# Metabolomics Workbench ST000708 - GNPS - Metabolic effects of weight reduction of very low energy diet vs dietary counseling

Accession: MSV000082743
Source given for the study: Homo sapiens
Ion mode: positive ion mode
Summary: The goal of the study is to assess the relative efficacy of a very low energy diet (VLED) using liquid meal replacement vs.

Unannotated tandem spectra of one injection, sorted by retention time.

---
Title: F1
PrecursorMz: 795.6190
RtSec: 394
Mz: [184.073,185.075,186.078,579.535,778.549,793.109]
h: [89,17,5,100,10,3]

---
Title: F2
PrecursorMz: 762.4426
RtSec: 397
Mz: [86.098,125.000,184.073,185.076,186.078,760.161]
h: [2,6,100,52,26,12]

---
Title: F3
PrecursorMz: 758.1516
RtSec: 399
Mz: [125.000,184.073,185.076,740.613]
h: [2,100,10,3]

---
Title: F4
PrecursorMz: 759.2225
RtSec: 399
Mz: [125.000,184.073,185.076,186.078,741.616,759.231]
h: [2,100,24,7,3,2]

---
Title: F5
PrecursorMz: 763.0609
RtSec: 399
Mz: [124.999,184.073,185.076,186.077]
h: [3,100,31,16]

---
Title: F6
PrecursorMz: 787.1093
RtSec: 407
Mz: [86.098,125.000,184.073,185.076,784.090,785.092]
h: [3,6,100,14,3,6]

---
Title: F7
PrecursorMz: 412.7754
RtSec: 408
Mz: [163.017,319.195,320.196,321.215,323.223]
h: [4,100,4,6,14]

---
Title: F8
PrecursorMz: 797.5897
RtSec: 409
Mz: [124.998,146.982,184.072,185.075,502.328,506.360,625.516,626.518,628.552,749.509,786.600,787.607]
h: [2,3,60,8,4,2,14,2,2,17,100,19]

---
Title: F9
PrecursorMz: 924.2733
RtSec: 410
Mz: [184.073,223.061,266.999,281.048,297.083,341.014,355.072,371.103,429.090,445.119,503.115,519.142,577.121,651.148,836.616,837.624,889.229,924.271]
h: [2,1,3,5,2,7,26,23,21,14,3,4,2,2,5,11,14,100]

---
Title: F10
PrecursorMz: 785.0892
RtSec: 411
Mz: [125.004,184.072,185.077,185.093,186.071,187.078,603.534,782.617,783.555]
h: [3,100,7,3,5,2,3,12,4]

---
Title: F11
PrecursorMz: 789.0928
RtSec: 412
Mz: [125.000,184.073,185.076,186.077,786.086,787.099]
h: [4,100,31,14,3,2]

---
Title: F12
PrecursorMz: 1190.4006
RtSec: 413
Mz: [184.074,603.550,625.505,749.479,749.516,750.502,786.603,787.558,787.599,788.597,808.583,809.580,810.601,812.615]
h: [5,4,5,2,7,2,83,2,18,5,100,24,6,2]

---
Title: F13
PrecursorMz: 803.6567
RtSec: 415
Mz: [184.074,185.078,413.268,662.574,720.585,738.501,743.580,744.597,745.594,786.611,796.593,797.590,797.612,798.598,801.093,803.659]
h: [22,2,3,1,1,1,2,3,38,1,1,1,1,1,1,100]

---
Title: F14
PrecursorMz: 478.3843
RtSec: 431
Mz: [88.113,337.265,355.071,478.391]
h: [100,14,7,86]

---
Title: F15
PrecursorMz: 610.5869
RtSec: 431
Mz: [59.064,81.074,264.271,311.259,312.265,313.267,337.271,338.281,338.303,339.275,339.299,534.520,574.513,575.498,575.551,593.504,593.571,610.590]
h: [21,3,5,10,11,13,5,6,4,1,5,5,1,44,2,28,6,100]

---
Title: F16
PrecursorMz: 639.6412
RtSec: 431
Mz: [88.114,264.260,264.271,264.292,282.277,534.522,534.558,552.531,552.552,622.311,622.428,639.638]
h: [41,3,1,1,5,37,9,12,4,3,6,100]

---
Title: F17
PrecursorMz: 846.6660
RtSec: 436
Mz: [184.073,788.615]
h: [18,100]

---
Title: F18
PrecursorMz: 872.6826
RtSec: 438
Mz: [184.073,439.266,813.568,814.630]
h: [12,3,2,100]

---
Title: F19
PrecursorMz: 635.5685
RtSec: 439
Mz: [263.236,264.241,335.260,336.262,337.273,338.277,339.291,340.293,599.509,600.507,618.518]
h: [3,2,3,4,63,76,3,5,2,96,100]

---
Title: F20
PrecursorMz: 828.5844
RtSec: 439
Mz: [184.073,185.071,186.075,385.272,385.294,444.329,488.303,645.469,687.564,687.581,729.515,766.507,768.512,769.506,769.575,770.560,770.611,828.579]
h: [34,7,5,37,7,30,5,5,6,7,6,10,41,6,7,4,17,100]

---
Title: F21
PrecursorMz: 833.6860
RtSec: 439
Mz: [650.583,774.576,830.989]
h: [63,100,2]

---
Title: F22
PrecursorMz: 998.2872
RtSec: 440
Mz: [223.070,266.997,281.049,326.962,341.016,355.071,371.102,389.105,415.033,429.088,445.122,503.109,519.142,577.131,741.195,947.208,963.252,998.288]
h: [1,3,5,1,6,16,13,1,3,12,9,7,2,2,1,1,12,100]

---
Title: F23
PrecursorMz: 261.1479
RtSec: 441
Mz: [98.976,99.978,124.099,140.001,141.009,141.037,158.996,159.033,159.997,160.035,201.020,201.058,201.073,201.105,201.968,219.092,219.116]
h: [100,39,4,51,6,8,38,34,9,36,10,20,15,5,5,42,11]

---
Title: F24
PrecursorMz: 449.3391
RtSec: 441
Mz: [59.064,162.945,419.295,449.335]
h: [43,6,42,100]

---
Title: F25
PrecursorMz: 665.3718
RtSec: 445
Mz: [159.079,177.092,215.143,259.071,271.206,279.114,297.126,305.032,335.178,361.098,485.277,493.184,511.201,549.245,567.264,605.317,623.326,665.371]
h: [8,4,12,6,5,8,5,4,6,7,4,4,18,9,100,31,74,75]

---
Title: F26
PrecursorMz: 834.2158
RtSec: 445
Mz: [184.074,207.030,223.063,266.999,281.052,297.082,341.016,355.069,371.100,429.087,445.117,447.099,503.096,775.580,795.629,804.118,821.679,834.216]
h: [3,1,3,4,6,3,6,28,30,12,12,2,1,3,2,1,1,100]

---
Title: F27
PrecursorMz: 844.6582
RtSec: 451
Mz: [184.073,282.278,369.351,441.288,646.615,659.602,661.550,664.624,682.635,741.532,785.540,785.589,786.600,788.594,788.624,809.636,822.648,826.672]
h: [13,4,44,16,9,3,3,48,100,6,28,5,85,5,8,3,5,15]

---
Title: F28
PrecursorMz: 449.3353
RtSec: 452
Mz: [59.063,162.947,222.019,262.252,350.339,410.309,410.804,419.311,419.817,421.505,449.339]
h: [48,12,5,9,3,21,3,100,7,2,57]

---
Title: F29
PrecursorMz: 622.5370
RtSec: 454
Mz: [264.273,299.256,325.270,327.287,335.249,337.272,339.292,517.475,587.504,604.601,605.320,605.508,622.544]
h: [6,2,6,12,7,15,9,5,100,7,2,5,43]

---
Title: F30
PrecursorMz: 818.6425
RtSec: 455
Mz: [184.072,185.072,282.285,635.538,635.623,638.589,638.611,638.638,656.614,759.512,759.575,759.602,759.632,760.586,763.578,789.087,800.673,813.658]
h: [81,15,9,22,18,9,12,11,83,16,14,28,18,100,8,7,18,7]

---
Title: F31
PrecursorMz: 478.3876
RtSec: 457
Mz: [88.113,221.096,371.099,371.121,409.326,418.323,418.344,461.287,478.392]
h: [100,3,2,2,11,6,3,12,80]

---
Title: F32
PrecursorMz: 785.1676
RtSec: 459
Mz: [184.074,184.089]
h: [100,13]

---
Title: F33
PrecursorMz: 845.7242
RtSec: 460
Mz: [184.074,666.641,776.593,787.667,845.717]
h: [15,3,2,100,23]

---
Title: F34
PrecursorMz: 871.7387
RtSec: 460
Mz: [184.073,813.684,871.736]
h: [12,100,13]

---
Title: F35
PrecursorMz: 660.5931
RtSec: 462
Mz: [203.178,269.225,287.237,313.274,337.276,339.290,361.274,625.519,643.531]
h: [5,8,17,4,5,84,12,100,67]

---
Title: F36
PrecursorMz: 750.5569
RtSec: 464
Mz: [88.112,575.506,607.562,608.550,608.572,609.573,750.561]
h: [10,1,2,1,2,16,100]

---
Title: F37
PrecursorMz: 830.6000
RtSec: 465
Mz: [124.999,184.073,185.076,186.078,385.274,446.344,575.505,641.593,647.489,648.624,650.611,689.620,770.538,772.634,776.591,823.614,824.659,830.605]
h: [2,39,11,7,25,8,4,4,3,3,5,7,3,6,3,4,4,100]

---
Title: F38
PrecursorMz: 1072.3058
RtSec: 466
Mz: [221.085,223.063,281.052,341.018,355.070,371.100,415.023,415.043,429.088,445.117,503.104,519.139,577.137,799.185,850.704,1037.268,1037.307,1072.305]
h: [1,1,3,4,14,11,1,1,10,8,4,2,2,1,1,10,4,100]

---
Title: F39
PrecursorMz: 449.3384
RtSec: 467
Mz: [59.062,419.318,449.339]
h: [44,10,100]

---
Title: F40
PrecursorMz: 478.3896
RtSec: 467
Mz: [88.113,418.324]
h: [100,7]

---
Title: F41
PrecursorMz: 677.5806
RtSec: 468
Mz: [59.063,59.075,380.278,579.534,677.577]
h: [21,3,3,11,100]

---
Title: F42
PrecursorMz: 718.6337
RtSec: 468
Mz: [83.088,100.112,100.134,184.072,313.278,319.191,320.201,321.205,376.215,399.326,603.530,657.489,658.470,658.516,701.509,718.628]
h: [3,25,1,4,1,5,3,1,1,2,3,3,15,3,3,100]

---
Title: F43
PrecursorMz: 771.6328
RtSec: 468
Mz: [264.266,612.609,612.647,628.602,630.617,753.597,753.627,771.630]
h: [6,24,3,2,83,7,15,100]

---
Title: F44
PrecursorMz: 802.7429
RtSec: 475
Mz: [125.000,184.073,185.076,784.678,800.128]
h: [5,100,28,12,7]

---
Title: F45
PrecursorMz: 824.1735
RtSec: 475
Mz: [640.595,641.602,764.589,765.596,821.031,822.038,824.163]
h: [54,41,76,100,3,3,15]

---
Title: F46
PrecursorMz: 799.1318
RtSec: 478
Mz: [149.018,149.039,167.035,184.069,391.281,392.277,392.306]
h: [56,22,12,37,100,73,27]

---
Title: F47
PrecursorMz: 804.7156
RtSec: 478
Mz: [184.073,185.076,186.077,369.355,413.267,414.273,663.564,761.561,769.631,786.682,787.608,801.701]
h: [100,35,19,6,39,40,4,5,9,5,5,8]

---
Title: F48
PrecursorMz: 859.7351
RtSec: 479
Mz: [184.074,184.090,387.286,559.404,560.399,560.424,561.432,562.419,602.537,640.584,764.575,799.562,801.682,801.722,823.694]
h: [45,13,13,4,9,11,4,11,31,36,22,14,100,27,9]

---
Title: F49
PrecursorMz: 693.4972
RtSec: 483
Mz: [236.232,295.196,321.210,339.218,369.239,377.232,377.242,395.243,558.558,576.559,576.581,594.584,633.476,675.518]
h: [2,17,57,2,3,8,3,2,4,4,3,3,100,2]

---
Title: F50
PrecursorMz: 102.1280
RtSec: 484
Mz: [58.068,60.047,60.084,74.098,102.129]
h: [5,78,30,3,100]

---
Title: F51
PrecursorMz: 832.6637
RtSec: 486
Mz: [184.075,265.278,359.261,446.344,519.448,634.635,649.512,652.626,652.654,668.669,669.652,670.661,691.610,773.526,779.583,797.638,797.668,832.664]
h: [4,1,2,2,2,2,5,1,3,2,5,11,6,2,1,1,1,100]

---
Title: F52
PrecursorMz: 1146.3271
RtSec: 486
Mz: [267.001,281.050,341.017,355.068,371.100,429.087,445.120,503.099,519.138,577.133,835.164,835.673,836.176,873.214,889.233,1095.256,1111.285,1146.325]
h: [1,4,4,16,11,11,8,3,1,1,1,2,3,1,1,1,13,100]

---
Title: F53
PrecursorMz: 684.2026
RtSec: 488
Mz: [73.048,147.065,207.032,221.084,266.999,281.052,295.105,324.990,341.018,355.070,400.982,415.036,429.089,445.121,475.005,489.054,682.029,684.202]
h: [1,2,4,7,4,5,2,1,26,16,3,1,39,1,1,2,1,100]

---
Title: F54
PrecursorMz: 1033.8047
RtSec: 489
Mz: [184.073,413.265,642.594,643.530,738.578,797.662,815.693,837.649,837.688,973.727,1016.798,1033.806]
h: [3,29,7,100,4,4,23,3,3,2,5,26]

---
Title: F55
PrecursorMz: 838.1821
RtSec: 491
Mz: [146.982,654.615,655.617,776.120,778.609,779.611,835.002,838.184]
h: [2,56,42,3,78,100,2,16]

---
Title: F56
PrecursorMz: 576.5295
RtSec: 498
Mz: [57.072,88.114,89.057,89.069,102.124,102.135,133.087,177.114,213.166,233.191,277.215,277.232,321.236,447.263,559.384,559.474,576.536]
h: [2,1,3,3,2,2,5,2,1,1,5,2,2,4,28,2,100]

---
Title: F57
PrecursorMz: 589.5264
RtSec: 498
Mz: [59.063,221.113,221.128,314.249,413.258,572.424,589.529]
h: [32,2,3,4,7,6,100]

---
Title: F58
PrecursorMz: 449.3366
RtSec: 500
Mz: [59.063,102.125,199.127,350.347,449.340]
h: [68,2,3,5,100]

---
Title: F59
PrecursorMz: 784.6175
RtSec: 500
Mz: [88.112,184.072,264.261,308.299,337.274,350.377,361.271,363.371,448.359,460.279,621.574,643.605,766.619,767.538,767.599,767.630,782.131,784.610]
h: [1,6,1,2,18,1,1,1,13,1,1,5,1,1,1,1,2,100]

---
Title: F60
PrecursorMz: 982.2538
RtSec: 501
Mz: [207.032,223.063,266.999,281.051,297.078,341.019,355.071,371.100,415.041,429.091,445.122,503.111,519.122,519.147,979.084,982.259]
h: [1,1,2,5,2,5,15,16,1,8,11,2,1,2,1,100]
